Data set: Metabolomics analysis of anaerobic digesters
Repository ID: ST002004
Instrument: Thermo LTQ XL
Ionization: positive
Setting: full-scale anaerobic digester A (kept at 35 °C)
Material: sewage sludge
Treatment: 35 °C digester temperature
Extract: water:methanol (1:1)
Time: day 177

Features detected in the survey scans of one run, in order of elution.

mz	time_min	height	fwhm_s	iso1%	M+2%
81.988	2.09	1.4e4	18	-	-
59.060	2.10	3.1e5	9	-	-
256.175	2.10	5.3e4	58	-	-
370.295	2.12	1.4e4	12	-	-
124.086	2.12	1.1e4	19	-	-
304.299	2.16	1.6e4	37	-	-
496.419	2.18	1.1e4	31	-	-
79.029	2.18	8.7e3	18	-	-
60.044	2.21	2.7e5	17	-	-
79.989	2.21	2.6e5	21	-	-
219.122	2.21	2.0e4	34	-	-
301.205	2.21	1.0e4	5	-	-
358.367	2.21	8.6e3	57	-	-
71.037	2.22	9.7e3	10	-	-
95.060	2.22	8.9e3	9	-	-
254.159	2.24	3.0e4	49	-	-
101.071	2.24	1.7e4	44	-	-
88.063	2.24	1.3e4	18	-	-
714.063	2.24	1.2e4	29	-	-
285.032	2.25	1.3e4	14	-	-
459.353	2.25	9.0e3	16	-	-
59.060	2.27	3.2e5	10	-	-
336.053	2.27	3.9e4	88	-	-
397.293	2.27	8.0e3	20	-	-
83.060	2.28	3.4e4	18	-	-
261.130	2.28	2.1e4	18	-	-
276.280	2.28	8.0e3	10	-	-
338.050	2.30	8.4e4	88	-	-
328.321	2.30	8.7e3	10	-	-
240.152	2.32	1.1e4	33	-	-
234.040	2.32	8.7e3	63	-	-
468.388	2.32	8.6e3	23	-	-
179.040	2.33	9.7e4	6	-	-
165.109	2.33	7.6e3	27	-	-
227.175	2.35	2.4e4	39	-	-
459.350	2.35	1.3e4	38	-	-
305.157	2.35	1.2e4	17	-	-
230.247	2.36	9.6e3	22	-	-
318.300	2.38	1.7e4	21	-	-
259.115	2.38	1.1e4	19	-	-
